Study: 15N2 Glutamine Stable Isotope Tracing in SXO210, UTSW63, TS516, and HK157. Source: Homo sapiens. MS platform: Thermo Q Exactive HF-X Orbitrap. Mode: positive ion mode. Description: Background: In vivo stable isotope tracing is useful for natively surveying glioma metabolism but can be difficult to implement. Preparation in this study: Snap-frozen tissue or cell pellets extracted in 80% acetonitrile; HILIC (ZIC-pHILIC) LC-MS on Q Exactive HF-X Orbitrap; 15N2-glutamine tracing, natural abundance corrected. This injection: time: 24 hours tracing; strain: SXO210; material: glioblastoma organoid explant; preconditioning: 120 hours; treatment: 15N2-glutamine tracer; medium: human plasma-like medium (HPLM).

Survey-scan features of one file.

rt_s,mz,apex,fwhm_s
66,415.210,9.8e7,5
66,432.237,3.2e7,5
66,119.085,2.9e7,5
66,663.452,1.2e7,5
66,226.179,1.0e7,3
66,536.163,4.6e6,6
66,788.294,4.4e6,5
66,393.284,3.9e6,8
66,135.080,3.7e6,5
66,281.137,3.4e6,6
66,209.153,2.9e6,5
66,107.085,2.3e6,5
66,900.799,1.7e6,3
66,109.101,1.6e6,5
67,376.258,1.3e7,8
67,444.330,8.1e6,9
67,488.356,7.1e6,9
67,532.382,6.1e6,9
67,453.166,5.1e6,5
67,400.304,5.0e6,8
67,576.408,4.9e6,9
67,634.450,4.4e6,8
67,546.397,4.2e6,8
67,620.435,4.1e6,9
67,590.424,3.6e6,9
67,678.476,3.6e6,9
67,549.414,3.2e6,9
67,356.278,2.9e6,8
67,437.192,2.6e6,5
67,659.479,2.4e6,8
67,118.065,2.3e6,6
67,399.249,2.2e6,8
67,354.335,2.2e6,5
67,502.371,2.0e6,9
67,98.984,1.9e6,10
67,557.412,1.8e6,10
67,225.195,1.7e6,12
67,267.171,1.7e6,7
68,228.195,1.6e7,11
68,249.205,5.7e6,11
68,593.440,3.6e6,8
68,527.401,3.4e6,9
68,722.502,3.3e6,8
68,615.453,3.0e6,9
68,637.465,2.5e6,10
68,579.424,1.9e6,11
68,704.008,1.7e6,7
68,681.493,1.6e6,9
69,571.427,3.4e6,9
69,505.388,1.7e6,12
70,818.603,5.9e6,16
70,832.582,5.8e6,17
70,793.591,5.7e6,15
70,820.619,5.3e6,17
70,266.232,2.5e6,10
70,485.356,2.1e6,16
70,767.539,1.9e6,23
72,810.599,1.0e8,16
72,808.583,4.0e7,15
72,794.603,3.5e7,16
72,806.567,1.9e7,15
72,750.541,1.1e7,22
72,834.598,1.1e7,16
72,768.587,7.8e6,16
72,780.588,5.8e6,24
72,777.560,5.7e6,20
72,766.572,5.5e6,16
72,837.617,4.9e6,16
72,822.634,4.0e6,18
72,804.551,3.2e6,16
72,243.182,2.6e6,14
72,86.951,2.2e6,8
72,816.586,1.9e6,14
72,288.288,1.9e6,33
72,793.555,1.7e6,19
73,796.582,4.6e6,19
73,754.536,2.7e6,17
73,830.566,1.6e6,14
74,838.630,5.4e6,18
75,760.584,4.2e8,20
75,782.568,1.5e8,16
75,758.568,9.2e7,18
75,786.599,7.8e7,18
75,788.614,6.9e7,22
75,784.583,6.7e7,15
75,732.552,5.0e7,18
75,811.602,4.6e7,16
75,776.557,1.1e7,20
75,792.588,1.0e7,16
75,774.599,1.0e7,20
75,836.614,8.9e6,18
75,756.552,7.8e6,18
75,780.552,7.3e6,16
75,746.567,7.1e6,18
75,84.508,6.8e6,9
75,778.572,6.5e6,18
75,837.529,5.2e6,17
75,746.603,5.2e6,22
75,772.583,3.9e6,17
75,769.591,3.6e6,15
75,730.535,3.5e6,16
75,770.604,3.2e6,17
75,84.620,2.9e6,7
75,772.618,2.9e6,18
75,798.539,2.9e6,14
75,744.588,2.7e6,19
75,748.525,2.5e6,20
75,738.541,2.0e6,23
75,805.553,2.0e6,15
75,794.566,1.9e6,20
76,734.568,6.0e7,20
76,752.557,3.3e7,24
76,84.508,1.4e7,16
76,706.536,1.4e7,20
76,84.619,5.3e6,16
76,774.541,3.6e6,20
76,748.583,3.3e6,23
76,86.950,3.2e6,14
76,720.552,2.9e6,19
76,792.552,2.7e6,18
77,766.534,3.2e6,26
77,704.520,2.1e6,15
77,782.602,1.6e6,14
78,768.551,1.2e7,23
78,724.526,3.2e6,22
78,740.521,1.8e6,19
80,764.520,1.7e6,17
81,122.096,5.7e6,9
81,760.615,2.9e6,10
81,744.552,2.5e6,19
84,718.536,1.9e6,20
86,184.073,6.0e6,35
87,144.982,3.0e6,9
87,476.305,2.8e6,16
87,520.331,1.8e6,16
89,813.682,4.7e6,25
89,432.279,3.1e6,16
89,663.451,1.9e6,11
90,731.604,3.1e7,24
90,729.588,1.4e7,24
90,705.584,4.5e6,23
90,811.665,2.0e6,17
91,504.403,9.2e6,22
91,388.253,4.7e6,15
93,300.200,5.6e6,14
93,344.227,5.0e6,15
93,327.200,1.9e6,14
93,706.592,1.8e6,23
94,703.573,5.4e7,24
94,627.532,3.9e6,23
94,701.557,2.1e6,23
95,456.403,2.0e7,23
95,283.174,4.7e6,12
95,717.588,3.5e6,32
95,505.406,3.1e6,22
95,482.418,3.1e6,18
95,812.541,1.9e6,28
97,477.375,7.5e6,22
97,474.356,4.3e6,24
97,502.387,3.7e6,18
97,480.403,3.3e6,22
97,689.556,2.1e6,29
97,838.557,2.0e6,27
98,478.387,1.1e7,22
98,628.536,1.6e6,31
98,225.194,1.6e6,10
99,239.148,1.3e7,12
99,256.175,5.6e6,10
99,675.541,3.4e6,26
99,274.273,3.3e6,20
100,457.406,5.3e6,24
100,442.387,2.2e6,26
100,754.571,1.8e6,23
101,454.388,6.6e7,23
101,452.372,3.5e7,22
101,476.372,2.9e7,22
101,475.360,1.7e6,20
102,429.376,1.2e8,27
102,836.541,3.7e6,35
102,629.549,2.0e6,26
102,472.340,1.9e6,25
102,114.091,1.8e6,25
103,195.122,1.8e7,10
103,217.104,1.9e6,10
103,426.339,1.8e6,16
104,450.356,6.6e7,24
104,440.372,3.6e6,20
104,212.148,1.8e6,12
106,428.372,4.6e8,28
106,448.341,3.2e7,26
106,138.091,1.7e7,11
106,790.557,3.8e6,24
106,195.058,2.0e6,11
107,430.378,1.4e7,27
108,426.371,2.6e6,20
109,814.557,3.9e6,27
111,426.357,3.4e8,28
111,424.341,4.3e7,25
111,414.356,1.2e7,26
111,605.548,1.7e6,26
